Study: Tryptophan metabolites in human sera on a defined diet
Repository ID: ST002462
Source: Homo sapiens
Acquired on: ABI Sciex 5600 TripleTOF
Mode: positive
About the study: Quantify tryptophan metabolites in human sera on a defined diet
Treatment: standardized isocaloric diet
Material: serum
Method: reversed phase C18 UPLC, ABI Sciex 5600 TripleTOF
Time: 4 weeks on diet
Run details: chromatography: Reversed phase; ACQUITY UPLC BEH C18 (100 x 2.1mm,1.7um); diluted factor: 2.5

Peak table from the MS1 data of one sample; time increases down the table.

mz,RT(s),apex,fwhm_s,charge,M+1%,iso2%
371.304,890,1.4e2,25,-,-,-
229.221,890,1.3e2,37,-,-,-
90.514,890,1.2e2,37,-,-,-
143.972,890,1.1e2,53,-,-,-
121.111,890,1.0e2,34,-,-,-
92.044,890,9.4e1,32,-,-,-
388.305,890,8.3e1,32,-,-,-
74.065,890,6.4e1,32,-,-,-
399.317,892,2.6e2,34,-,-,-
385.309,892,1.8e2,14,-,-,-
275.194,892,1.6e2,69,-,-,-
270.309,892,1.5e2,64,-,-,-
421.295,892,1.5e2,16,-,-,-
455.376,892,1.4e2,14,-,-,-
423.392,892,1.3e2,23,-,-,-
227.224,892,1.1e2,23,-,-,-
407.436,892,1.0e2,28,-,-,-
469.416,892,1.0e2,21,-,-,-
323.184,892,9.9e1,30,-,-,-
399.350,892,9.7e1,25,-,-,-
383.358,895,3.0e2,14,-,-,-
407.290,895,2.8e2,11,-,-,-
339.208,895,2.2e2,23,-,-,-
404.838,895,1.8e2,39,2,75,-
420.799,895,1.7e2,18,-,-,-
391.828,895,1.6e2,25,-,-,-
493.397,895,1.5e2,16,-,-,-
450.417,895,1.4e2,18,-,-,-
416.833,895,1.3e2,60,-,-,-
404.369,895,1.0e2,30,-,-,-
459.305,897,3.7e2,30,1,30,-
485.372,897,3.0e2,28,-,-,-
461.382,897,1.9e2,16,-,-,-
351.340,897,1.7e2,37,-,-,-
319.260,897,1.6e2,37,-,-,-
387.297,897,1.4e2,28,-,-,-
443.296,897,1.3e2,12,-,-,-
282.311,897,1.2e2,23,-,-,-
457.404,897,1.2e2,14,-,-,-
452.360,897,9.3e1,21,-,-,-
298.280,897,9.2e1,25,-,-,-
256.289,897,8.6e1,25,-,-,-
294.275,899,2.5e2,7,-,-,-
95.093,899,1.9e2,14,-,-,-
278.275,899,1.6e2,16,-,-,-
336.819,899,1.0e2,18,-,-,-
361.209,902,3.3e2,34,-,-,-
422.812,902,3.2e2,60,-,-,-
402.816,902,2.9e2,122,2,81,-
437.394,902,1.8e2,30,-,-,-
343.233,902,1.8e2,32,-,-,-
327.256,902,1.6e2,21,-,-,-
418.299,902,1.5e2,39,-,-,-
447.436,902,1.2e2,28,-,-,-
479.894,902,1.0e2,14,-,-,-
293.205,902,1.0e2,28,-,-,-
389.385,902,9.6e1,23,-,-,-
157.137,902,6.2e1,18,-,-,-
482.876,904,1.4e2,21,-,-,-
421.815,904,1.4e2,37,-,-,-
460.857,904,1.3e2,14,-,-,-
99.977,904,1.0e2,46,-,-,-
185.135,906,2.4e2,14,-,-,-
451.360,906,2.0e2,11,-,-,-
412.316,906,2.0e2,23,-,-,-
473.402,906,1.5e2,9,-,-,-
419.302,906,1.5e2,39,-,-,-
215.148,906,1.5e2,41,-,-,-
405.842,906,9.8e1,30,-,-,-
149.109,906,8.3e1,28,-,-,-
205.216,906,6.7e1,28,-,-,-
383.362,909,2.2e2,16,2,46,-
357.845,909,1.2e2,37,-,-,-
237.135,909,9.3e1,30,-,-,-
426.335,909,9.2e1,23,-,-,-
253.206,909,8.8e1,11,-,-,-
178.177,909,8.5e1,18,-,-,-
323.293,911,1.6e2,28,-,-,-
349.324,911,1.3e2,16,-,-,-
483.419,911,8.9e1,21,-,-,-
185.173,911,8.4e1,18,-,-,-
299.255,911,8.2e1,23,-,-,-
125.107,913,3.5e2,14,-,-,-
383.337,913,1.7e2,23,-,-,-
460.357,913,1.6e2,14,-,-,-
97.109,913,1.2e2,23,-,-,-
475.360,913,8.0e1,16,-,-,-
418.800,913,7.3e1,18,-,-,-
394.307,915,2.9e2,12,-,-,-
278.277,915,2.3e2,14,-,-,-
385.385,915,1.8e2,16,-,-,-
385.291,915,1.3e2,14,-,-,-
351.292,915,1.1e2,18,-,-,-
219.233,915,8.9e1,25,-,-,-
477.367,918,1.4e2,16,-,-,-
240.258,918,1.4e2,12,-,-,-
435.396,918,1.4e2,16,-,-,-
212.223,918,7.2e1,12,-,-,-
366.272,918,7.2e1,18,-,-,-
433.419,920,1.6e2,16,-,-,-
